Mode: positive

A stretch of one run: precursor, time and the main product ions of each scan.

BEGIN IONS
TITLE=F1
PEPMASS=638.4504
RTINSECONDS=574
85.0988 3
89.0643 4
113.1290 3
177.0970 3
210.1239 3
211.1338 3
282.2731 3
283.2621 11
305.1454 4
328.1585 3
329.2268 3
329.2756 4
336.2199 3
371.3196 3
452.2816 3
468.8640 4
497.3357 4
523.3075 3
543.3275 4
547.3724 5
569.3854 6
572.3581 3
573.0422 3
579.3190 4
619.5323 7
631.9364 4
634.6696 3
634.8047 3
635.4119 5
635.4965 3
635.9202 3
635.9733 11
636.4360 7
636.5362 5
636.6193 3
638.4504 100
END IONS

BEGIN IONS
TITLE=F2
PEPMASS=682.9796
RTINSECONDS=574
129.9822 8
133.0887 7
176.1102 8
206.1406 8
249.1340 10
267.1481 8
283.2649 11
302.2068 10
379.2087 7
397.3640 7
403.2437 9
489.3106 8
496.3488 7
505.3254 9
524.3220 7
552.3122 7
604.5776 8
621.3963 7
624.0864 11
639.4515 10
679.4280 9
679.5370 7
679.9995 10
680.4734 18
682.9719 100
END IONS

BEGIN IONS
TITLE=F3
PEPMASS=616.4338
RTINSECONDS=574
170.9695 17
212.9155 18
228.9127 20
229.9190 18
241.9448 19
244.9249 38
245.9370 70
246.9239 25
247.9374 75
250.9128 20
269.9355 21
270.9204 19
274.9333 44
285.9552 29
287.9474 21
289.9453 34
290.9257 44
309.9551 20
311.9471 49
329.9580 22
331.9551 43
336.9571 20
349.9621 20
351.9605 20
352.9476 18
371.9668 19
391.9803 20
393.9619 23
395.9648 24
413.9807 27
455.9815 38
475.9964 46
477.9911 58
540.0064 100
558.0134 64
616.4382 72
END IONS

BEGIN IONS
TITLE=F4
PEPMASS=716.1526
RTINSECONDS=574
87.0460 14
117.0899 24
142.0990 9
156.1084 10
157.1242 8
221.1025 8
221.1667 11
226.1657 9
233.1882 9
257.8336 9
279.1123 8
302.8246 8
352.2877 10
365.1161 8
369.3071 8
373.7592 14
381.2260 8
433.2805 10
438.8523 9
463.2805 8
464.8016 9
478.3424 8
488.2532 8
496.8268 11
536.9754 9
551.0393 12
568.3658 10
635.4641 8
654.1301 11
712.4838 12
712.5640 12
713.5143 15
713.6194 13
714.5023 13
714.5869 13
716.1544 100
END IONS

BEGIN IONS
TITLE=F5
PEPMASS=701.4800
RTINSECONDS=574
166.1261 46
197.0878 29
198.1304 29
238.8968 27
247.1660 35
251.1851 25
269.0471 26
283.2608 59
293.1853 37
317.1828 37
342.2369 36
349.2032 25
395.3112 29
533.3502 26
533.9355 31
534.0988 25
539.3276 28
602.9454 32
605.9043 33
648.7519 29
655.5182 39
670.5529 26
697.5573 34
697.6186 26
697.9786 27
698.5656 61
698.8237 26
698.9895 68
699.5421 80
699.8129 36
701.4809 100
END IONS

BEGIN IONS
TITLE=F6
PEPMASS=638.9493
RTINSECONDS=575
95.0875 7
177.0322 4
199.0844 4
203.0466 3
217.1177 5
242.9128 4
255.1538 4
265.1965 4
267.1706 5
273.1698 4
283.2574 12
291.2040 5
328.2029 4
329.7310 5
339.1473 3
366.2341 3
377.3177 4
397.1743 4
445.2972 4
475.1342 3
485.3168 7
503.7902 5
530.2341 5
559.5453 3
617.4615 4
618.3866 3
618.6059 4
619.4540 3
621.5136 4
635.4908 4
635.9740 4
636.4623 11
636.6679 4
636.9766 8
638.9495 100
END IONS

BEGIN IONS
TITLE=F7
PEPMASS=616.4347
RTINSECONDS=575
125.9875 16
190.9739 16
203.9666 18
204.9749 21
229.9258 16
232.9205 20
243.9320 16
244.9202 19
245.9400 18
246.9207 29
247.9313 27
254.9309 19
265.9393 23
268.9832 17
269.9351 35
270.0018 17
274.9307 36
287.9504 33
289.9403 59
290.9251 24
292.9258 34
308.9285 17
309.9517 24
331.9530 51
349.9641 20
393.9794 60
413.9818 29
435.9770 22
455.9869 28
475.9949 48
477.9799 25
494.0114 16
540.0109 97
558.0156 48
613.1618 21
616.4321 100
END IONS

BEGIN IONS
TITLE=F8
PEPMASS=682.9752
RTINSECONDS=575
87.0396 7
89.0603 6
111.1190 7
151.0778 7
157.1005 6
165.1226 6
166.1277 7
210.1167 6
283.2643 13
298.0433 5
351.2207 6
365.2698 5
389.2487 5
403.2531 6
423.3708 5
432.2809 6
446.2687 5
447.2797 6
454.9035 6
459.2376 7
569.3887 6
663.4972 7
680.4728 7
680.5117 6
680.9939 6
681.3070 8
681.4379 6
682.9767 100
END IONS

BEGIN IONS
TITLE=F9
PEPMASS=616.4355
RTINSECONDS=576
206.9635 13
208.9240 8
227.9259 18
227.9573 10
228.9066 10
243.9372 14
245.9345 25
246.9212 13
247.9327 18
248.9162 8
250.9183 11
265.9416 10
269.9315 18
274.9329 9
285.9523 12
287.9467 10
288.9280 10
289.9430 9
291.9337 8
309.9456 8
310.9932 13
329.9589 17
331.9532 41
351.9563 10
371.9611 9
393.9700 21
411.9843 18
413.9750 29
455.9921 24
475.9925 17
477.9822 21
493.9977 9
540.0012 58
558.0144 10
613.4281 15
616.4349 100
END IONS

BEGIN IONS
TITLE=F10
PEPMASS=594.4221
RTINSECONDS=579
90.9793 9
108.0842 13
123.0369 9
155.0962 11
161.0138 8
175.9613 7
190.9101 7
230.8816 7
277.2162 11
280.2477 8
281.2953 6
283.2623 17
310.3073 13
311.2520 8
315.2206 7
327.3394 7
344.2675 9
361.0500 8
405.2344 8
410.2475 6
427.1798 6
479.0210 6
489.3395 7
531.3652 7
535.1386 8
538.0485 7
551.7948 10
575.0514 7
575.2742 10
577.8369 7
591.4043 22
591.5123 7
591.6026 10
592.4348 7
592.6052 9
594.4234 100
END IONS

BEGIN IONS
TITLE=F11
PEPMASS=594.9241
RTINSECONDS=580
127.0775 8
141.0767 7
185.1363 10
203.0746 8
239.0503 7
241.1421 10
248.8580 9
261.0350 8
282.2787 15
283.2640 8
289.1609 8
292.2962 7
309.3323 9
310.3351 11
313.3279 10
321.3402 7
331.2479 7
357.3088 7
359.3194 7
383.1787 10
394.2103 7
416.7753 8
419.3079 7
504.9639 8
555.0275 7
557.5192 7
569.7167 11
574.5217 10
591.4163 7
591.5633 11
592.2440 8
592.3795 9
592.6037 23
592.9581 12
593.1766 7
594.9250 100
END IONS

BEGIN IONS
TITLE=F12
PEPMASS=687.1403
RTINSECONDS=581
80.9500 14
81.0292 14
166.1287 17
195.8013 8
204.1525 12
215.1550 9
233.1672 8
267.1728 8
279.8689 8
305.1522 9
347.1393 9
358.8243 10
370.2760 8
390.2955 8
409.2545 9
475.0044 8
557.2170 10
621.4329 11
625.9199 11
648.4072 10
648.4564 10
659.4387 10
671.6743 10
679.8071 9
683.4833 25
683.7786 12
684.8096 10
684.9733 10
685.1268 8
685.4334 50
685.5386 15
687.1403 100
END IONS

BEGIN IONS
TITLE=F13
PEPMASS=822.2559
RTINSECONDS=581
113.0588 57
178.1065 49
233.0731 45
249.1124 70
252.1755 57
253.1088 45
287.0641 49
319.1526 53
331.1789 55
332.1252 53
387.2345 66
459.8050 45
467.3040 83
468.2950 51
511.2984 45
522.3446 57
525.3563 57
551.3093 70
605.9166 49
613.3995 47
641.9294 47
681.5594 47
721.4779 51
729.0212 64
738.9774 57
744.5854 49
763.5366 45
806.9067 55
815.6066 58
818.1946 51
819.7021 85
820.0859 64
820.4824 77
820.5275 66
820.5684 100
END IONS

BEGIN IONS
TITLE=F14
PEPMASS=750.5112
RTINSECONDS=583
123.0793 20
166.1306 13
175.1336 23
179.1283 13
221.0594 12
242.7640 15
247.8410 22
293.1919 34
296.8620 18
316.1656 20
351.7353 13
371.2327 14
381.8999 16
501.8219 12
524.8506 13
551.7026 13
562.3442 12
570.7195 12
627.9255 18
638.4442 14
724.0293 13
734.0237 12
747.1537 13
747.4301 15
747.5182 16
748.5367 19
750.5076 100
END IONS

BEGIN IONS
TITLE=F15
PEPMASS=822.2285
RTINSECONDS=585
101.0627 15
101.0971 17
107.9708 20
149.0468 15
155.0092 17
165.0505 15
176.0766 17
185.1189 17
251.8160 17
263.2585 17
285.8518 19
311.3112 16
313.1267 14
366.2335 16
374.0339 16
389.2449 14
409.2709 20
477.3031 16
500.4477 20
591.3869 17
656.3864 16
691.4945 17
713.7253 17
739.9833 15
764.8700 16
782.7708 14
819.5580 14
820.2451 18
820.5114 25
820.5876 34
822.2336 100
END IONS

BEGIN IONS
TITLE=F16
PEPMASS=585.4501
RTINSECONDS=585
90.9688 8
212.0318 4
215.0935 8
218.1021 4
232.9955 5
235.0916 4
246.0018 5
250.8788 5
251.1772 5
279.1548 7
279.9114 4
280.2690 5
282.2777 7
283.2817 6
328.2717 6
331.0316 6
350.7411 5
371.2120 5
373.2562 7
397.1868 4
421.0001 5
430.9366 5
493.3128 7
524.4069 5
525.2974 4
529.3938 5
530.0235 8
547.2559 4
563.5443 4
572.1178 4
582.5782 4
583.5289 4
585.4458 100
END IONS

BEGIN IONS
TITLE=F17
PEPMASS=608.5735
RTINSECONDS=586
76.9348 5
99.0812 6
123.0411 5
169.0438 6
189.1648 5
190.9701 5
203.0210 5
209.1203 7
232.0373 7
259.9019 5
281.3021 9
282.2821 100
283.2827 31
299.3088 8
309.3299 7
330.2023 9
352.3351 50
353.3307 7
371.3445 9
431.2767 6
443.3973 6
473.3042 7
477.9640 6
512.9854 6
539.9982 6
560.7130 10
563.5574 9
576.8875 8
580.5820 28
581.5769 6
591.5967 6
605.3815 9
605.4393 11
605.6291 11
606.5956 21
608.5698 58
END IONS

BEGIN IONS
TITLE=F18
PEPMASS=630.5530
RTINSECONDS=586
109.0670 6
127.1413 8
171.9693 6
173.0783 5
178.0596 6
184.8863 8
191.1043 9
193.0798 6
225.1112 9
232.1291 8
236.0974 6
251.0957 10
257.9200 10
283.2519 6
335.1771 6
349.1769 5
359.2142 5
378.2093 5
416.2930 6
436.9521 6
443.6721 5
485.3398 6
496.2539 6
531.2238 5
582.3019 5
616.3924 10
626.9455 8
627.1535 8
627.4346 15
627.6726 9
627.9508 5
628.2151 5
628.3152 6
628.5425 9
628.9299 6
630.5532 100
END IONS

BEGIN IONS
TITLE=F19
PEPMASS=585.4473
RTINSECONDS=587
123.0776 2
129.0170 1
173.0848 4
182.0199 2
210.0518 2
250.8646 2
283.2590 2
309.3328 2
343.0925 2
347.1825 2
361.2449 2
373.1564 2
379.0007 2
396.3762 1
416.7702 2
422.3993 2
437.2067 2
464.8578 1
470.3087 2
487.4083 1
527.2253 1
528.3774 2
529.3805 4
530.3935 2
538.0881 2
550.5038 2
555.3520 2
556.0427 2
558.0124 4
558.9963 2
564.5198 1
565.9940 2
582.5259 2
583.0466 2
583.4211 2
585.4496 100
END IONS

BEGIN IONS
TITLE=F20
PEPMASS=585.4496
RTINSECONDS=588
80.9069 2
82.9477 5
142.0575 3
164.9185 3
190.9034 2
206.8975 3
223.0933 4
237.0918 3
267.1512 3
281.2958 5
307.0511 3
308.2987 3
322.9939 3
334.8291 3
338.2460 3
340.2952 3
354.9767 3
368.1927 3
410.9698 3
414.4304 3
415.0782 3
421.1786 3
422.3985 3
439.1887 3
529.3829 4
529.4199 3
530.3918 8
538.0750 3
543.0278 2
563.5755 3
564.5302 3
582.2266 3
582.2859 3
583.2831 8
583.9102 3
585.4485 100
END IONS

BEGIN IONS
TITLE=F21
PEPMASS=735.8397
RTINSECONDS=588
117.0931 7
157.1037 8
166.1287 12
173.0798 19
175.1320 7
217.1125 8
223.1991 7
224.1640 6
268.1270 8
273.1797 8
344.9166 10
366.7416 7
457.2600 8
493.3663 7
496.3308 7
568.0480 7
569.3770 7
600.3467 6
630.0907 7
641.9484 7
666.7714 6
687.1310 7
714.4913 7
715.2362 7
721.4891 8
732.0007 7
732.5415 9
732.6733 9
733.1028 6
733.5210 25
733.5851 6
734.0109 19
734.1774 16
735.8315 100
END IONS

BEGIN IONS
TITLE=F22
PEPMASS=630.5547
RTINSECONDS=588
80.9494 6
115.0672 9
124.0922 9
146.9139 5
162.9143 5
184.8853 5
191.9049 7
215.1269 9
217.1060 5
266.2532 5
289.1038 6
289.1374 5
297.0896 5
297.1984 5
331.7251 8
333.1970 7
345.1649 6
355.0779 5
390.2986 5
411.2587 8
461.0074 6
463.1624 6
473.3254 7
477.0040 6
556.1627 5
567.3217 6
576.3681 5
582.1890 6
590.4652 15
594.4189 7
603.3964 6
626.9160 9
627.2152 7
627.4681 5
628.0700 6
630.5577 100
END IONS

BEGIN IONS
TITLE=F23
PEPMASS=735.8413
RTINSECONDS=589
89.0588 6
99.0807 15
117.0872 9
173.0802 12
179.1160 7
217.1166 7
233.1713 17
249.1690 7
282.3130 6
325.1121 6
354.9005 7
388.2634 7
503.3287 8
561.1659 8
561.3566 6
563.0517 6
605.3628 6
634.9061 6
648.4371 6
677.1274 8
679.4445 16
687.1451 6
699.4973 6
721.4693 6
732.3872 10
732.5192 9
732.6112 9
733.0305 12
733.5068 60
734.1810 8
735.8354 100
END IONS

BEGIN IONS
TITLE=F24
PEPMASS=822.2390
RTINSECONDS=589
121.0653 9
159.1431 6
165.1124 5
211.0846 5
215.1471 5
233.8134 7
328.9373 5
352.2137 5
408.2791 5
417.2889 5
447.2966 5
468.9690 5
478.9634 5
486.1842 6
549.3789 6
570.3941 7
727.5082 5
734.5164 7
753.2643 5
765.8606 10
770.1469 5
778.5158 5
784.6049 5
785.5526 4
794.9905 4
804.2847 6
818.5381 5
818.6503 5
819.1947 6
819.5404 6
820.5554 15
820.6345 8
822.2323 100
END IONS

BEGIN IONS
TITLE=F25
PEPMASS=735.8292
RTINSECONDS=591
80.9483 13
99.0821 13
101.1053 14
137.1064 15
186.1219 13
235.1541 13
282.2990 11
291.2159 15
293.1920 15
335.7071 13
364.2434 11
372.2345 11
394.2441 12
421.7575 14
452.0403 18
462.8130 23
522.9955 11
587.4855 13
624.3982 13
627.4261 11
651.4744 12
653.7765 16
683.1172 14
706.1378 11
721.8549 11
722.7591 11
728.9976 14
733.2591 16
733.5134 39
733.8577 15
734.0111 34
735.8323 100
END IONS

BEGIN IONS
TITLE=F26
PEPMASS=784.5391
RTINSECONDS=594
79.0653 8
101.0740 7
124.0898 9
170.0994 8
234.8299 9
350.2170 12
353.1991 8
361.2154 8
365.0135 10
371.2422 7
389.2443 7
401.2305 7
431.2045 7
444.9711 6
473.9585 7
604.3829 7
669.9683 6
696.9855 8
739.3948 6
740.5182 7
751.3798 9
758.8405 7
761.9681 10
767.9731 11
780.8778 7
781.1419 7
781.7159 8
782.0305 14
782.2410 7
782.2935 34
782.5662 32
782.7882 15
782.8743 17
784.5394 100
END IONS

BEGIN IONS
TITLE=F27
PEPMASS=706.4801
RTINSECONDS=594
82.9444 15
117.0881 13
137.1033 13
140.0740 13
147.0029 13
175.1357 21
183.0983 16
206.1347 17
285.1069 14
288.1598 15
302.2173 15
313.2137 13
331.1129 16
331.2082 16
342.9225 13
352.0193 16
370.9700 13
380.2359 21
391.2388 13
449.1829 14
451.3253 17
467.3177 14
483.5904 18
495.8077 15
513.2094 14
523.4346 15
644.1353 16
702.4867 25
703.1611 22
703.4744 14
703.5479 28
704.0001 26
704.4244 33
704.5012 54
704.9759 15
706.4805 100
END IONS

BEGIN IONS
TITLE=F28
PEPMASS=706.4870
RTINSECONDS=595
87.0410 11
108.0858 13
147.1101 9
149.0523 7
156.9930 7
159.1213 6
217.1006 8
250.8594 7
304.9902 6
309.2248 6
325.2118 7
355.2788 6
362.4469 10
383.2666 6
458.8476 8
467.3036 11
529.6710 7
537.0605 6
602.7996 6
609.7449 8
652.9966 8
679.4530 7
687.4886 7
702.7456 6
702.8071 7
703.4798 12
703.5551 15
704.0117 9
704.5067 10
704.5540 11
704.8494 16
706.4825 100
END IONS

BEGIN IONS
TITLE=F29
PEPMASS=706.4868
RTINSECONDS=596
99.0803 6
101.0973 6
123.0421 6
182.2027 6
186.1215 6
193.2119 7
195.1495 8
215.1379 7
217.0972 10
309.2795 6
355.2824 6
380.7476 7
438.2942 9
452.5287 8
493.3159 6
557.3032 8
642.9189 6
649.4357 9
679.4348 6
686.4583 6
687.0121 7
692.6042 7
703.3521 6
703.4979 17
703.6599 6
704.0117 6
704.8226 12
706.4807 100
END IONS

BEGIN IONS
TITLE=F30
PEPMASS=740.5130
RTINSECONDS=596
108.0867 7
119.1077 8
169.0886 7
183.1706 9
194.0898 8
217.1028 7
232.0506 7
233.1703 8
246.1670 7
247.8306 7
269.0251 7
284.8087 8
398.2078 11
410.2654 8
612.4124 10
675.4475 9
715.0578 8
720.8202 18
720.9021 7
736.5024 22
736.8304 23
737.2424 10
737.5005 16
738.0313 16
738.5400 20
738.7649 15
738.8579 8
738.9963 36
740.5122 100
END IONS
